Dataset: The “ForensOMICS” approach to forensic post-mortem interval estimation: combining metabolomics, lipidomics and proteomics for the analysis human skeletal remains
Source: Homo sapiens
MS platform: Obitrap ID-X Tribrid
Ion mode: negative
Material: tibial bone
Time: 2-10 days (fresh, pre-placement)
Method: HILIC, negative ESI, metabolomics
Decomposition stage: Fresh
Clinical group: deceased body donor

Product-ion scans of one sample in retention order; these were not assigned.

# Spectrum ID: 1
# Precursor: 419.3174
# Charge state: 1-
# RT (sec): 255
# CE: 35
m/z (Th)	int
89.024	100
148.956	74
357.281	36
380.706	35
284.932	34
190.872	31
356.732	28
311.166	28
191.068	28
135.821	26
$$$$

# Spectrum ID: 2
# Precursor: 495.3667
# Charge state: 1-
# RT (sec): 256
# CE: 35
m/z (Th)	int
180.078	100
357.090	57
268.305	46
217.228	40
$$$$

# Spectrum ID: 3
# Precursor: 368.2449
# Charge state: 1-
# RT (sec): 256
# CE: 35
m/z (Th)	int
324.091	100
224.076	54
296.097	41
199.044	34
268.065	17
183.049	16
135.092	11
179.924	11
167.959	10
$$$$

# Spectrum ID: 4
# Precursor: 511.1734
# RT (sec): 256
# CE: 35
m/z (Th)	int
333.072	100
465.167	69
102.956	61
315.060	36
109.904	24
85.007	22
410.964	20
$$$$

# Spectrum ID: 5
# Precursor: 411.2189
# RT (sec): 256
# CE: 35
m/z (Th)	int
411.219	100
85.961	32
116.928	27
126.943	25
171.922	24
138.928	22
$$$$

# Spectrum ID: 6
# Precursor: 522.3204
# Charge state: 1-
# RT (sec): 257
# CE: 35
m/z (Th)	int
499.996	100
398.160	94
94.117	92
91.875	84
387.104	84
194.106	83
94.966	71
$$$$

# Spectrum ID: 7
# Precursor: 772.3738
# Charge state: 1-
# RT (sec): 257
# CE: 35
m/z (Th)	int
158.975	100
594.380	80
100.933	65
462.285	59
115.920	57
726.477	47
373.920	25
628.396	25
483.510	22
252.264	21
247.205	21
446.861	20
190.025	20
147.942	18
109.872	14
$$$$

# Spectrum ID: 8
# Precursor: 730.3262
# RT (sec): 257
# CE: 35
m/z (Th)	int
684.437	100
462.287	87
594.384	59
100.934	57
158.975	55
552.337	46
103.109	21
115.921	21
713.463	20
379.344	19
590.771	19
508.210	18
636.206	17
$$$$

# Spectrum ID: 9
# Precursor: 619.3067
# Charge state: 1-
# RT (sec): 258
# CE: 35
m/z (Th)	int
158.974	100
100.933	72
115.920	38
278.913	25
437.373	25
334.042	21
134.820	21
312.901	19
$$$$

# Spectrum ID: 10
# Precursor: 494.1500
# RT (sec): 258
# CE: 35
m/z (Th)	int
448.145	100
195.092	80
316.049	78
431.838	77
340.654	76
69.064	64
$$$$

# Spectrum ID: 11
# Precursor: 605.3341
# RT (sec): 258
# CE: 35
m/z (Th)	int
100.933	100
158.975	99
115.920	60
112.985	17
263.997	15
99.973	15
397.202	14
90.088	13
$$$$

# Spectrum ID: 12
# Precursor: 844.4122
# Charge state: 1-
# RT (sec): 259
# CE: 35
m/z (Th)	int
628.201	100
158.974	99
367.954	95
367.021	79
408.418	77
546.699	76
432.088	75
459.488	75
243.307	71
264.016	69
306.905	67
283.183	67
265.763	66
274.031	62
198.102	61
197.240	59
153.135	57
106.924	39
93.867	32
$$$$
